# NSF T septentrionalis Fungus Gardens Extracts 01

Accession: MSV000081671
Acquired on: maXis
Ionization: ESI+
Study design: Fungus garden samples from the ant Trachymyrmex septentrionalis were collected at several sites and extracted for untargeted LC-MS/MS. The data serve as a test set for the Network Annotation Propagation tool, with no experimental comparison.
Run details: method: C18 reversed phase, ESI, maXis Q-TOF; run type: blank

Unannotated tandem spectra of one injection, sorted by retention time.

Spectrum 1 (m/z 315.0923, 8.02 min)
peak_mz:166.994 h:4
peak_mz:192.002 h:3
peak_mz:207.035 h:7
peak_mz:208.033 h:3
peak_mz:209.010 h:8
peak_mz:210.995 h:5
peak_mz:225.042 h:36
peak_mz:225.106 h:6
peak_mz:226.039 h:7
peak_mz:227.024 h:24
peak_mz:228.014 h:3
peak_mz:228.042 h:3
peak_mz:229.010 h:4
peak_mz:230.005 h:4
peak_mz:248.990 h:22
peak_mz:250.981 h:3
peak_mz:251.971 h:3
peak_mz:258.994 h:4
peak_mz:265.020 h:40
peak_mz:266.020 h:19
peak_mz:267.000 h:67
peak_mz:268.001 h:24
peak_mz:268.995 h:15
peak_mz:269.996 h:9
peak_mz:270.045 h:3
peak_mz:281.050 h:19
peak_mz:282.058 h:9
peak_mz:283.029 h:100
peak_mz:284.030 h:26
peak_mz:285.016 h:11
peak_mz:299.062 h:50
peak_mz:300.061 h:22
peak_mz:300.103 h:3
peak_mz:301.062 h:17
peak_mz:302.064 h:3
peak_mz:312.364 h:3

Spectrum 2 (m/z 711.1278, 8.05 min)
peak_mz:207.025 h:7
peak_mz:224.063 h:5
peak_mz:240.093 h:6
peak_mz:256.994 h:4
peak_mz:261.186 h:6
peak_mz:261.932 h:4
peak_mz:266.996 h:9
peak_mz:268.989 h:5
peak_mz:285.019 h:9
peak_mz:289.983 h:8
peak_mz:303.045 h:7
peak_mz:310.317 h:7
peak_mz:328.960 h:5
peak_mz:337.122 h:4
peak_mz:359.041 h:5
peak_mz:359.072 h:4
peak_mz:361.022 h:6
peak_mz:361.060 h:5
peak_mz:376.969 h:4
peak_mz:377.075 h:4
peak_mz:401.990 h:5
peak_mz:415.040 h:5
peak_mz:416.028 h:5
peak_mz:417.037 h:12
peak_mz:445.056 h:4
peak_mz:469.382 h:4
peak_mz:502.835 h:6
peak_mz:515.992 h:7
peak_mz:524.472 h:5
peak_mz:553.387 h:5
peak_mz:589.534 h:5
peak_mz:591.439 h:5
peak_mz:593.395 h:4
peak_mz:597.039 h:4
peak_mz:642.608 h:4
peak_mz:711.125 h:100

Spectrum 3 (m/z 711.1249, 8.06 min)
peak_mz:196.908 h:5
peak_mz:254.908 h:6
peak_mz:283.040 h:7
peak_mz:297.258 h:8
peak_mz:305.922 h:6
peak_mz:330.841 h:9
peak_mz:334.899 h:6
peak_mz:341.015 h:6
peak_mz:342.007 h:5
peak_mz:347.985 h:6
peak_mz:357.081 h:6
peak_mz:359.031 h:5
peak_mz:367.143 h:5
peak_mz:380.954 h:7
peak_mz:417.029 h:9
peak_mz:418.989 h:5
peak_mz:421.004 h:7
peak_mz:426.898 h:5
peak_mz:465.155 h:7
peak_mz:470.870 h:9
peak_mz:491.077 h:5
peak_mz:491.695 h:6
peak_mz:502.179 h:5
peak_mz:522.343 h:6
peak_mz:541.111 h:5
peak_mz:546.613 h:5
peak_mz:596.546 h:10
peak_mz:620.637 h:6
peak_mz:648.651 h:7
peak_mz:673.063 h:5
peak_mz:679.310 h:5
peak_mz:682.646 h:6
peak_mz:683.995 h:6
peak_mz:709.248 h:6
peak_mz:709.562 h:5
peak_mz:711.126 h:100

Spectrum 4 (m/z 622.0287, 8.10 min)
peak_mz:173.079 h:13
peak_mz:196.868 h:17
peak_mz:207.022 h:5
peak_mz:248.804 h:5
peak_mz:251.175 h:12
peak_mz:274.991 h:8
peak_mz:285.930 h:15
peak_mz:323.083 h:12
peak_mz:337.111 h:7
peak_mz:348.977 h:9
peak_mz:349.969 h:10
peak_mz:357.132 h:8
peak_mz:424.233 h:9
peak_mz:457.990 h:13
peak_mz:475.997 h:13
peak_mz:496.320 h:10
peak_mz:529.269 h:6
peak_mz:539.991 h:12
peak_mz:541.678 h:7
peak_mz:561.031 h:8
peak_mz:588.406 h:7
peak_mz:601.525 h:10
peak_mz:605.447 h:9
peak_mz:619.599 h:9
peak_mz:622.030 h:100

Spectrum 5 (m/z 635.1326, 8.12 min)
peak_mz:174.096 h:12
peak_mz:223.102 h:16
peak_mz:225.049 h:11
peak_mz:227.021 h:18
peak_mz:277.095 h:10
peak_mz:281.070 h:18
peak_mz:283.040 h:11
peak_mz:285.878 h:16
peak_mz:286.017 h:14
peak_mz:288.010 h:8
peak_mz:303.068 h:14
peak_mz:312.221 h:6
peak_mz:321.146 h:11
peak_mz:341.841 h:14
peak_mz:355.000 h:16
peak_mz:355.044 h:9
peak_mz:355.074 h:6
peak_mz:355.219 h:11
peak_mz:356.069 h:35
peak_mz:357.065 h:43
peak_mz:360.143 h:14
peak_mz:389.862 h:7
peak_mz:410.058 h:7
peak_mz:427.301 h:15
peak_mz:431.079 h:8
peak_mz:431.204 h:11
peak_mz:454.355 h:10
peak_mz:455.850 h:16
peak_mz:570.376 h:6
peak_mz:578.262 h:9
peak_mz:590.273 h:6
peak_mz:592.529 h:12
peak_mz:632.143 h:5
peak_mz:633.079 h:8
peak_mz:633.439 h:13
peak_mz:635.129 h:100

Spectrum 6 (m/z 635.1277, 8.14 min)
peak_mz:223.064 h:5
peak_mz:224.063 h:9
peak_mz:227.028 h:6
peak_mz:227.133 h:8
peak_mz:268.991 h:4
peak_mz:282.280 h:4
peak_mz:283.057 h:6
peak_mz:283.302 h:5
peak_mz:287.007 h:12
peak_mz:299.058 h:10
peak_mz:300.057 h:5
peak_mz:303.060 h:4
peak_mz:305.044 h:4
peak_mz:324.063 h:5
peak_mz:327.256 h:4
peak_mz:329.235 h:4
peak_mz:343.022 h:4
peak_mz:355.060 h:4
peak_mz:357.071 h:6
peak_mz:358.060 h:4
peak_mz:361.030 h:6
peak_mz:370.243 h:4
peak_mz:392.241 h:5
peak_mz:393.218 h:4
peak_mz:411.210 h:4
peak_mz:432.080 h:6
peak_mz:440.191 h:4
peak_mz:441.308 h:5
peak_mz:448.172 h:5
peak_mz:449.289 h:4
peak_mz:471.974 h:4
peak_mz:510.379 h:4
peak_mz:535.017 h:4
peak_mz:633.336 h:5
peak_mz:633.468 h:4
peak_mz:635.125 h:100

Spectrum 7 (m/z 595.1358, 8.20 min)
peak_mz:175.087 h:19
peak_mz:207.033 h:11
peak_mz:225.046 h:19
peak_mz:227.032 h:23
peak_mz:266.994 h:9
peak_mz:267.911 h:15
peak_mz:275.142 h:17
peak_mz:281.048 h:39
peak_mz:285.001 h:12
peak_mz:286.011 h:14
peak_mz:297.082 h:9
peak_mz:299.060 h:100
peak_mz:299.982 h:4
peak_mz:300.065 h:9
peak_mz:304.010 h:11
peak_mz:314.968 h:7
peak_mz:315.023 h:11
peak_mz:326.211 h:11
peak_mz:327.263 h:9
peak_mz:340.038 h:11
peak_mz:355.072 h:29
peak_mz:355.145 h:9
peak_mz:356.076 h:11
peak_mz:377.164 h:13
peak_mz:400.889 h:8
peak_mz:401.951 h:9
peak_mz:433.199 h:9
peak_mz:445.143 h:8
peak_mz:448.300 h:8
peak_mz:492.352 h:7
peak_mz:512.951 h:10
peak_mz:515.080 h:5
peak_mz:527.271 h:13
peak_mz:551.263 h:9
peak_mz:567.935 h:11
peak_mz:576.491 h:13

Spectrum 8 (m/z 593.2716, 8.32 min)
peak_mz:175.001 h:8
peak_mz:268.124 h:6
peak_mz:284.159 h:10
peak_mz:287.891 h:7
peak_mz:299.212 h:11
peak_mz:301.069 h:9
peak_mz:332.728 h:9
peak_mz:390.292 h:6
peak_mz:418.999 h:7
peak_mz:432.192 h:7
peak_mz:459.226 h:4
peak_mz:465.218 h:4
peak_mz:475.253 h:9
peak_mz:476.978 h:3
peak_mz:495.331 h:4
peak_mz:501.721 h:8
peak_mz:533.094 h:8
peak_mz:533.257 h:16
peak_mz:533.333 h:8
peak_mz:534.259 h:14
peak_mz:535.265 h:4
peak_mz:538.648 h:4
peak_mz:578.301 h:6
peak_mz:591.352 h:5
peak_mz:591.421 h:6
peak_mz:593.277 h:100

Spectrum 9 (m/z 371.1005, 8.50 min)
peak_mz:184.030 h:7
peak_mz:202.096 h:8
peak_mz:249.981 h:4
peak_mz:250.986 h:4
peak_mz:251.977 h:4
peak_mz:265.022 h:7
peak_mz:266.998 h:69
peak_mz:267.996 h:18
peak_mz:268.980 h:89
peak_mz:269.975 h:15
peak_mz:270.966 h:12
peak_mz:281.003 h:7
peak_mz:281.047 h:13
peak_mz:283.027 h:12
peak_mz:283.064 h:5
peak_mz:284.035 h:14
peak_mz:285.009 h:100
peak_mz:285.060 h:6
peak_mz:286.010 h:23
peak_mz:286.772 h:2
peak_mz:287.007 h:25
peak_mz:288.207 h:6
peak_mz:293.163 h:5
peak_mz:299.059 h:87
peak_mz:300.063 h:31
peak_mz:303.016 h:18
peak_mz:303.083 h:3
peak_mz:304.018 h:10
peak_mz:305.007 h:4
peak_mz:311.203 h:5
peak_mz:317.079 h:9
peak_mz:325.344 h:4
peak_mz:331.141 h:4
peak_mz:335.150 h:6
peak_mz:341.036 h:6

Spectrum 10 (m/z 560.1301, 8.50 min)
peak_mz:207.026 h:2
peak_mz:210.030 h:3
peak_mz:223.065 h:9
peak_mz:224.068 h:6
peak_mz:225.054 h:10
peak_mz:226.040 h:11
peak_mz:227.040 h:18
peak_mz:228.046 h:2
peak_mz:230.997 h:2
peak_mz:266.994 h:3
peak_mz:268.993 h:5
peak_mz:269.991 h:3
peak_mz:270.982 h:5
peak_mz:283.049 h:3
peak_mz:284.047 h:4
peak_mz:285.011 h:6
peak_mz:286.029 h:6
peak_mz:287.007 h:12
peak_mz:288.007 h:4
peak_mz:299.075 h:4
peak_mz:300.061 h:6
peak_mz:301.063 h:14
peak_mz:302.054 h:3
peak_mz:303.017 h:5
peak_mz:303.070 h:3
peak_mz:356.069 h:7
peak_mz:357.067 h:8
peak_mz:358.066 h:10
peak_mz:359.069 h:4
peak_mz:360.065 h:5
peak_mz:374.137 h:2
peak_mz:375.078 h:2
peak_mz:376.072 h:3
peak_mz:377.093 h:3
peak_mz:377.118 h:3
peak_mz:560.134 h:100

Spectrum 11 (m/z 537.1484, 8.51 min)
peak_mz:207.024 h:4
peak_mz:223.065 h:53
peak_mz:223.165 h:3
peak_mz:224.065 h:8
peak_mz:225.043 h:50
peak_mz:226.036 h:5
peak_mz:227.025 h:4
peak_mz:266.998 h:24
peak_mz:267.998 h:6
peak_mz:268.981 h:9
peak_mz:269.982 h:6
peak_mz:281.047 h:15
peak_mz:282.050 h:8
peak_mz:283.038 h:7
peak_mz:285.011 h:88
peak_mz:286.009 h:19
peak_mz:287.006 h:11
peak_mz:288.001 h:4
peak_mz:299.060 h:56
peak_mz:300.063 h:21
peak_mz:301.061 h:14
peak_mz:303.021 h:16
peak_mz:304.016 h:4
peak_mz:305.015 h:3
peak_mz:341.026 h:4
peak_mz:344.974 h:5
peak_mz:345.977 h:3
peak_mz:355.070 h:100
peak_mz:356.069 h:36
peak_mz:357.070 h:14
peak_mz:359.032 h:6
peak_mz:360.025 h:4
peak_mz:361.023 h:3
peak_mz:371.102 h:4
peak_mz:372.102 h:3
peak_mz:373.075 h:7

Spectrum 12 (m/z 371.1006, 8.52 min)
peak_mz:200.977 h:2
peak_mz:214.985 h:3
peak_mz:223.063 h:2
peak_mz:229.005 h:3
peak_mz:250.970 h:12
peak_mz:257.946 h:3
peak_mz:261.027 h:2
peak_mz:265.016 h:3
peak_mz:267.000 h:45
peak_mz:267.044 h:3
peak_mz:268.001 h:6
peak_mz:268.978 h:34
peak_mz:269.978 h:9
peak_mz:270.153 h:3
peak_mz:270.178 h:3
peak_mz:270.974 h:5
peak_mz:271.003 h:2
peak_mz:279.972 h:2
peak_mz:281.051 h:12
peak_mz:282.047 h:4
peak_mz:283.033 h:12
peak_mz:284.026 h:2
peak_mz:285.010 h:100
peak_mz:286.012 h:13
peak_mz:287.004 h:23
peak_mz:288.007 h:4
peak_mz:299.062 h:53
peak_mz:299.184 h:3
peak_mz:300.063 h:11
peak_mz:301.062 h:4
peak_mz:302.078 h:2
peak_mz:303.021 h:20
peak_mz:304.022 h:3
peak_mz:304.215 h:3
peak_mz:305.008 h:4
peak_mz:312.968 h:3

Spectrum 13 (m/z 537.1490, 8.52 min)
peak_mz:207.030 h:12
peak_mz:209.014 h:6
peak_mz:223.064 h:23
peak_mz:224.065 h:12
peak_mz:225.043 h:58
peak_mz:226.044 h:7
peak_mz:227.037 h:8
peak_mz:228.027 h:3
peak_mz:266.999 h:11
peak_mz:268.001 h:6
peak_mz:268.981 h:11
peak_mz:269.996 h:4
peak_mz:270.979 h:3
peak_mz:281.049 h:14
peak_mz:283.030 h:8
peak_mz:285.009 h:88
peak_mz:286.012 h:17
peak_mz:287.006 h:6
peak_mz:288.006 h:3
peak_mz:297.091 h:4
peak_mz:299.062 h:53
peak_mz:300.063 h:19
peak_mz:301.062 h:8
peak_mz:303.019 h:21
peak_mz:304.018 h:4
peak_mz:305.028 h:3
peak_mz:341.013 h:3
peak_mz:344.985 h:4
peak_mz:355.069 h:100
peak_mz:356.070 h:28
peak_mz:357.064 h:16
peak_mz:358.066 h:6
peak_mz:359.021 h:3
peak_mz:371.099 h:3
peak_mz:373.082 h:9
peak_mz:374.084 h:5

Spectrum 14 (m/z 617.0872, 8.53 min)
peak_mz:213.086 h:13
peak_mz:229.142 h:12
peak_mz:285.008 h:6
peak_mz:287.018 h:9
peak_mz:313.060 h:12
peak_mz:319.116 h:7
peak_mz:321.187 h:8
peak_mz:337.313 h:8
peak_mz:347.916 h:6
peak_mz:364.935 h:10
peak_mz:368.144 h:7
peak_mz:511.877 h:10
peak_mz:553.290 h:10
peak_mz:559.126 h:100
peak_mz:560.131 h:72
peak_mz:561.061 h:9
peak_mz:561.136 h:46
peak_mz:562.115 h:26
peak_mz:562.836 h:4
peak_mz:563.119 h:7
peak_mz:573.356 h:4
peak_mz:576.078 h:12
peak_mz:585.343 h:12
peak_mz:597.499 h:11
peak_mz:614.419 h:18

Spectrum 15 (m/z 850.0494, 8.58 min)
peak_mz:210.147 h:10
peak_mz:246.050 h:13
peak_mz:274.968 h:13
peak_mz:303.172 h:10
peak_mz:318.282 h:10
peak_mz:341.028 h:8
peak_mz:367.253 h:9
peak_mz:383.336 h:11
peak_mz:388.977 h:8
peak_mz:413.188 h:7
peak_mz:417.165 h:11
peak_mz:418.056 h:5
peak_mz:425.255 h:8
peak_mz:439.287 h:6
peak_mz:482.032 h:10
peak_mz:487.791 h:8
peak_mz:497.278 h:8
peak_mz:511.168 h:11
peak_mz:531.401 h:6
peak_mz:540.265 h:7
peak_mz:553.109 h:8
peak_mz:559.128 h:18
peak_mz:654.264 h:9
peak_mz:669.514 h:7
peak_mz:737.015 h:8
peak_mz:749.147 h:11
peak_mz:761.456 h:7
peak_mz:807.097 h:15
peak_mz:807.925 h:9
peak_mz:807.997 h:100
peak_mz:808.193 h:7
peak_mz:809.003 h:20
peak_mz:810.004 h:11
peak_mz:839.058 h:10
peak_mz:847.099 h:7
peak_mz:847.606 h:6

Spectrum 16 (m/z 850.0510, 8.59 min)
peak_mz:220.098 h:18
peak_mz:225.992 h:12
peak_mz:299.265 h:11
peak_mz:328.731 h:17
peak_mz:371.278 h:11
peak_mz:385.235 h:9
peak_mz:415.234 h:14
peak_mz:449.151 h:14
peak_mz:478.467 h:11
peak_mz:478.815 h:12
peak_mz:498.229 h:15
peak_mz:506.095 h:9
peak_mz:521.385 h:12
peak_mz:532.686 h:9
peak_mz:539.242 h:11
peak_mz:544.192 h:10
peak_mz:546.383 h:16
peak_mz:551.287 h:11
peak_mz:554.376 h:11
peak_mz:559.138 h:12
peak_mz:563.146 h:11
peak_mz:577.527 h:11
peak_mz:577.557 h:14
peak_mz:594.164 h:10
peak_mz:608.191 h:10
peak_mz:676.526 h:10
peak_mz:732.532 h:11
peak_mz:735.016 h:11
peak_mz:763.729 h:9
peak_mz:791.473 h:10
peak_mz:792.496 h:12
peak_mz:808.001 h:100
peak_mz:809.003 h:23
peak_mz:810.000 h:17
peak_mz:836.459 h:9
peak_mz:847.498 h:9

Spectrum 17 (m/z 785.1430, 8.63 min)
peak_mz:184.074 h:21
peak_mz:184.978 h:8
peak_mz:187.149 h:5
peak_mz:215.137 h:7
peak_mz:223.059 h:6
peak_mz:237.085 h:6
peak_mz:243.208 h:6
peak_mz:256.951 h:6
peak_mz:287.029 h:8
peak_mz:288.169 h:5
peak_mz:294.221 h:6
peak_mz:304.027 h:7
peak_mz:346.966 h:5
peak_mz:355.067 h:11
peak_mz:356.071 h:11
peak_mz:357.065 h:5
peak_mz:359.050 h:7
peak_mz:360.882 h:5
peak_mz:361.026 h:14
peak_mz:401.990 h:5
peak_mz:415.053 h:5
peak_mz:416.038 h:5
peak_mz:417.037 h:5
peak_mz:419.049 h:6
peak_mz:423.857 h:5
peak_mz:429.087 h:5
peak_mz:434.691 h:6
peak_mz:442.295 h:5
peak_mz:454.138 h:5
peak_mz:455.722 h:5
peak_mz:476.996 h:5
peak_mz:487.179 h:5
peak_mz:599.517 h:5
peak_mz:752.452 h:5
peak_mz:782.544 h:5
peak_mz:785.143 h:100

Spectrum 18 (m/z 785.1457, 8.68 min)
peak_mz:184.076 h:100
peak_mz:192.004 h:23
peak_mz:223.072 h:18
peak_mz:237.114 h:26
peak_mz:244.170 h:27
peak_mz:254.030 h:27
peak_mz:298.088 h:16
peak_mz:299.057 h:21
peak_mz:300.058 h:16
peak_mz:301.058 h:23
peak_mz:305.012 h:20
peak_mz:312.234 h:26
peak_mz:325.161 h:21
peak_mz:357.043 h:20
peak_mz:359.028 h:56
peak_mz:360.025 h:32
peak_mz:362.042 h:43
peak_mz:372.097 h:19
peak_mz:374.737 h:24
peak_mz:418.027 h:45
peak_mz:420.987 h:18
peak_mz:455.092 h:20
peak_mz:459.974 h:19
peak_mz:460.208 h:21
peak_mz:475.988 h:17
peak_mz:523.472 h:24
peak_mz:538.479 h:20
peak_mz:552.021 h:25
peak_mz:577.512 h:23
peak_mz:614.551 h:22
peak_mz:626.543 h:17
peak_mz:628.124 h:20
peak_mz:629.289 h:20
peak_mz:727.443 h:18
peak_mz:778.430 h:24
peak_mz:783.165 h:22

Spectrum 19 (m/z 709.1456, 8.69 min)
peak_mz:221.187 h:15
peak_mz:222.094 h:16
peak_mz:224.066 h:19
peak_mz:225.029 h:13
peak_mz:284.045 h:14
peak_mz:301.056 h:14
peak_mz:322.205 h:12
peak_mz:337.208 h:12
peak_mz:343.008 h:10
peak_mz:355.270 h:15
peak_mz:356.071 h:11
peak_mz:357.243 h:25
peak_mz:358.065 h:7
peak_mz:368.910 h:14
peak_mz:381.165 h:17
peak_mz:401.254 h:11
peak_mz:430.084 h:11
peak_mz:431.081 h:28
peak_mz:431.891 h:10
peak_mz:441.326 h:7
peak_mz:486.333 h:17
peak_mz:535.409 h:11
peak_mz:567.361 h:12
peak_mz:580.902 h:11
peak_mz:593.088 h:13
peak_mz:593.260 h:12
peak_mz:600.023 h:12
peak_mz:651.209 h:9
peak_mz:658.051 h:9
peak_mz:672.499 h:15
peak_mz:694.590 h:8
peak_mz:695.230 h:11
peak_mz:695.446 h:10
peak_mz:700.581 h:8
peak_mz:707.439 h:26
peak_mz:709.146 h:100

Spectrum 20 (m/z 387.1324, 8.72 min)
peak_mz:184.894 h:2
peak_mz:207.037 h:3
peak_mz:219.215 h:5
peak_mz:225.044 h:27
peak_mz:226.047 h:3
peak_mz:248.979 h:4
peak_mz:251.969 h:2
peak_mz:254.959 h:3
peak_mz:265.020 h:17
peak_mz:266.997 h:8
peak_mz:268.002 h:3
peak_mz:268.968 h:3
peak_mz:280.121 h:3
peak_mz:281.052 h:34
peak_mz:282.054 h:9
peak_mz:283.035 h:29
peak_mz:284.030 h:7
peak_mz:285.006 h:3
peak_mz:289.990 h:2
peak_mz:299.063 h:100
peak_mz:300.063 h:22
peak_mz:301.055 h:25
peak_mz:301.128 h:3
peak_mz:301.164 h:3
peak_mz:302.065 h:2
peak_mz:303.036 h:2
peak_mz:305.022 h:3
peak_mz:308.026 h:4
peak_mz:317.076 h:4
peak_mz:339.110 h:3
peak_mz:340.068 h:3
peak_mz:373.042 h:3
peak_mz:384.327 h:8
peak_mz:385.346 h:3

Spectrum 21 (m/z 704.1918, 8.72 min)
peak_mz:209.010 h:6
peak_mz:211.013 h:7
peak_mz:223.063 h:42
peak_mz:223.207 h:6
peak_mz:225.040 h:33
peak_mz:225.069 h:6
peak_mz:227.022 h:18
peak_mz:241.042 h:9
peak_mz:243.056 h:6
peak_mz:245.035 h:7
peak_mz:281.049 h:26
peak_mz:282.048 h:13
peak_mz:285.012 h:17
peak_mz:286.994 h:7
peak_mz:299.062 h:77
peak_mz:300.061 h:12
peak_mz:301.054 h:12
peak_mz:302.055 h:5
peak_mz:341.022 h:26
peak_mz:342.019 h:9
peak_mz:355.069 h:100
peak_mz:355.227 h:5
peak_mz:356.074 h:28
peak_mz:357.069 h:20
peak_mz:358.069 h:13
peak_mz:359.025 h:38
peak_mz:360.029 h:21
peak_mz:362.024 h:7
peak_mz:373.078 h:10
peak_mz:429.087 h:19
peak_mz:430.082 h:9
peak_mz:495.057 h:6
peak_mz:563.534 h:7
peak_mz:605.547 h:6
peak_mz:641.631 h:6
peak_mz:659.158 h:7

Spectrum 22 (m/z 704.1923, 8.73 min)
peak_mz:207.030 h:4
peak_mz:223.066 h:46
peak_mz:224.069 h:10
peak_mz:225.043 h:29
peak_mz:226.045 h:8
peak_mz:227.020 h:8
peak_mz:266.995 h:9
peak_mz:281.053 h:12
peak_mz:283.039 h:4
peak_mz:285.009 h:14
peak_mz:287.010 h:5
peak_mz:295.101 h:4
peak_mz:297.077 h:5
peak_mz:298.088 h:4
peak_mz:299.063 h:61
peak_mz:300.059 h:18
peak_mz:301.062 h:18
peak_mz:303.026 h:9
peak_mz:333.044 h:5
peak_mz:341.015 h:12
peak_mz:355.072 h:100
peak_mz:356.069 h:40
peak_mz:357.066 h:16
peak_mz:358.074 h:5
peak_mz:359.028 h:32
peak_mz:360.030 h:12
peak_mz:371.095 h:9
peak_mz:373.075 h:5
peak_mz:373.094 h:4
peak_mz:382.196 h:5
peak_mz:429.095 h:20
peak_mz:430.091 h:13
peak_mz:431.085 h:14
peak_mz:529.471 h:4
peak_mz:563.496 h:5
peak_mz:577.525 h:6

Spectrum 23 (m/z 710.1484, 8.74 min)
peak_mz:163.143 h:8
peak_mz:223.064 h:13
peak_mz:225.040 h:6
peak_mz:227.030 h:6
peak_mz:229.022 h:6
peak_mz:247.249 h:6
peak_mz:268.991 h:11
peak_mz:282.056 h:6
peak_mz:283.058 h:6
peak_mz:283.259 h:7
peak_mz:283.282 h:7
peak_mz:288.212 h:8
peak_mz:289.011 h:7
peak_mz:297.087 h:8
peak_mz:300.062 h:17
peak_mz:301.069 h:15
peak_mz:301.168 h:6
peak_mz:302.044 h:5
peak_mz:356.065 h:9
peak_mz:357.066 h:18
peak_mz:358.070 h:5
peak_mz:359.041 h:6
peak_mz:359.064 h:7
peak_mz:360.038 h:5
peak_mz:369.359 h:5
peak_mz:375.093 h:6
peak_mz:375.171 h:5
peak_mz:375.275 h:6
peak_mz:548.991 h:8
peak_mz:611.424 h:7
peak_mz:612.498 h:6
peak_mz:664.605 h:6
peak_mz:690.532 h:11
peak_mz:707.359 h:5
peak_mz:707.452 h:6
peak_mz:710.143 h:100

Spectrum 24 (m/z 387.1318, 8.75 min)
peak_mz:171.141 h:16
peak_mz:207.099 h:8
peak_mz:225.160 h:11
peak_mz:226.050 h:13
peak_mz:228.024 h:10
peak_mz:231.099 h:12
peak_mz:265.018 h:22
peak_mz:267.001 h:8
peak_mz:271.881 h:11
peak_mz:281.052 h:62
peak_mz:282.004 h:6
peak_mz:282.931 h:15
peak_mz:283.030 h:6
peak_mz:299.059 h:100
peak_mz:300.060 h:52
peak_mz:301.059 h:39
peak_mz:302.203 h:5
peak_mz:339.343 h:11
peak_mz:384.338 h:6
peak_mz:385.329 h:17

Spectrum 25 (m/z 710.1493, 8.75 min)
peak_mz:191.012 h:6
peak_mz:223.070 h:13
peak_mz:226.055 h:8
peak_mz:255.064 h:10
peak_mz:256.817 h:6
peak_mz:261.224 h:11
peak_mz:269.991 h:6
peak_mz:285.005 h:6
peak_mz:286.997 h:8
peak_mz:288.137 h:7
peak_mz:300.063 h:8
peak_mz:301.067 h:13
peak_mz:302.060 h:11
peak_mz:309.120 h:7
peak_mz:321.217 h:6
peak_mz:339.040 h:6
peak_mz:348.965 h:6
peak_mz:356.077 h:16
peak_mz:357.064 h:10
peak_mz:357.219 h:10
peak_mz:358.085 h:6
peak_mz:361.023 h:6
peak_mz:379.310 h:6
peak_mz:415.134 h:6
peak_mz:422.811 h:6
peak_mz:430.102 h:7
peak_mz:450.017 h:9
peak_mz:575.537 h:6
peak_mz:623.318 h:6
peak_mz:649.402 h:6
peak_mz:692.659 h:9
peak_mz:702.396 h:6
peak_mz:707.185 h:6
peak_mz:707.456 h:7
peak_mz:708.524 h:9
peak_mz:710.148 h:100

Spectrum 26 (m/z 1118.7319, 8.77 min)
peak_mz:206.159 h:8
peak_mz:299.259 h:7
peak_mz:301.960 h:6
peak_mz:475.370 h:11
peak_mz:479.167 h:7
peak_mz:495.393 h:13
peak_mz:551.494 h:6
peak_mz:561.495 h:6
peak_mz:563.499 h:14
peak_mz:565.208 h:7
peak_mz:572.116 h:7
peak_mz:602.451 h:7
peak_mz:612.382 h:7
peak_mz:686.356 h:8
peak_mz:687.405 h:7
peak_mz:695.571 h:7
peak_mz:696.557 h:9
peak_mz:696.642 h:84
peak_mz:696.729 h:7
peak_mz:697.651 h:100
peak_mz:698.674 h:19
peak_mz:699.665 h:7
peak_mz:737.474 h:8
peak_mz:780.678 h:7
peak_mz:781.307 h:7
peak_mz:788.357 h:6
peak_mz:802.349 h:6
peak_mz:811.485 h:9
peak_mz:883.041 h:6
peak_mz:883.748 h:6
peak_mz:1000.583 h:7
peak_mz:1009.856 h:7
peak_mz:1059.830 h:7
peak_mz:1086.600 h:11
peak_mz:1113.090 h:9
peak_mz:1115.914 h:7

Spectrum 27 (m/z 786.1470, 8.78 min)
peak_mz:184.073 h:12
peak_mz:208.998 h:3
peak_mz:223.062 h:5
peak_mz:226.044 h:3
peak_mz:247.007 h:3
peak_mz:259.164 h:3
peak_mz:299.056 h:4
peak_mz:301.054 h:5
peak_mz:308.033 h:3
peak_mz:330.966 h:3
peak_mz:355.073 h:3
peak_mz:356.100 h:4
peak_mz:357.053 h:3
peak_mz:358.075 h:4
peak_mz:359.028 h:9
peak_mz:360.046 h:3
peak_mz:361.028 h:5
peak_mz:402.983 h:5
peak_mz:415.040 h:3
peak_mz:416.036 h:3
peak_mz:417.028 h:3
peak_mz:420.990 h:4
peak_mz:426.698 h:4
peak_mz:435.837 h:3
peak_mz:476.008 h:4
peak_mz:515.014 h:3
peak_mz:582.774 h:4
peak_mz:660.873 h:3
peak_mz:679.395 h:3
peak_mz:701.021 h:3
peak_mz:769.162 h:3
peak_mz:770.176 h:4
peak_mz:781.494 h:3
peak_mz:784.110 h:3
peak_mz:784.560 h:4
peak_mz:786.143 h:100

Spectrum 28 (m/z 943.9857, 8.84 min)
peak_mz:218.118 h:16
peak_mz:260.843 h:17
peak_mz:285.186 h:15
peak_mz:300.287 h:11
peak_mz:342.957 h:19
peak_mz:392.939 h:9
peak_mz:426.392 h:12
peak_mz:431.974 h:11
peak_mz:439.765 h:12
peak_mz:439.991 h:9
peak_mz:466.722 h:10
peak_mz:467.993 h:10
peak_mz:512.312 h:11
peak_mz:519.262 h:11
peak_mz:541.348 h:14
peak_mz:546.464 h:18
peak_mz:563.504 h:28
peak_mz:589.340 h:16
peak_mz:599.259 h:19
peak_mz:637.807 h:9
peak_mz:665.654 h:10
peak_mz:674.544 h:11
peak_mz:680.648 h:13
peak_mz:682.640 h:100
peak_mz:683.625 h:17
peak_mz:684.650 h:11
peak_mz:686.543 h:10
peak_mz:703.209 h:10
peak_mz:724.944 h:10
peak_mz:738.773 h:14
peak_mz:827.440 h:10
peak_mz:853.474 h:13
peak_mz:925.624 h:13
peak_mz:939.641 h:14
peak_mz:941.127 h:11
peak_mz:942.147 h:13

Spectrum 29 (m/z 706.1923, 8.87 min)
peak_mz:205.088 h:10
peak_mz:217.191 h:7
peak_mz:224.061 h:10
peak_mz:249.108 h:10
peak_mz:249.140 h:13
peak_mz:283.040 h:12
peak_mz:285.009 h:39
peak_mz:286.000 h:8
peak_mz:297.076 h:7
peak_mz:299.048 h:16
peak_mz:301.059 h:18
peak_mz:302.062 h:11
peak_mz:303.017 h:8
peak_mz:323.093 h:10
peak_mz:325.291 h:11
peak_mz:326.966 h:8
peak_mz:337.116 h:11
peak_mz:341.016 h:9
peak_mz:355.070 h:100
peak_mz:357.063 h:13
peak_mz:359.026 h:12
peak_mz:360.019 h:8
peak_mz:363.037 h:10
peak_mz:365.016 h:8
peak_mz:391.068 h:13
peak_mz:401.989 h:9
peak_mz:414.972 h:12
peak_mz:415.037 h:10
peak_mz:418.829 h:9
peak_mz:429.085 h:12
peak_mz:431.067 h:7
peak_mz:432.087 h:15
peak_mz:518.329 h:10
peak_mz:563.517 h:8
peak_mz:576.985 h:13
peak_mz:629.305 h:10

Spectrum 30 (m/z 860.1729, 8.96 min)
peak_mz:181.028 h:17
peak_mz:215.023 h:14
peak_mz:237.082 h:14
peak_mz:256.139 h:23
peak_mz:299.084 h:14
peak_mz:327.968 h:16
peak_mz:333.126 h:26
peak_mz:356.073 h:23
peak_mz:374.726 h:15
peak_mz:406.953 h:19
peak_mz:423.026 h:14
peak_mz:461.303 h:18
peak_mz:471.308 h:16
peak_mz:487.106 h:22
peak_mz:509.867 h:14
peak_mz:511.338 h:13
peak_mz:518.964 h:14
peak_mz:534.157 h:16
peak_mz:541.203 h:14
peak_mz:574.239 h:12
peak_mz:601.512 h:23
peak_mz:605.349 h:12
peak_mz:609.003 h:12
peak_mz:638.513 h:15
peak_mz:639.502 h:13
peak_mz:641.331 h:20
peak_mz:693.977 h:14
peak_mz:701.461 h:15
peak_mz:711.109 h:16
peak_mz:715.714 h:17
peak_mz:779.739 h:14
peak_mz:791.550 h:15
peak_mz:819.310 h:17
peak_mz:823.402 h:15
peak_mz:856.696 h:15
peak_mz:860.164 h:100
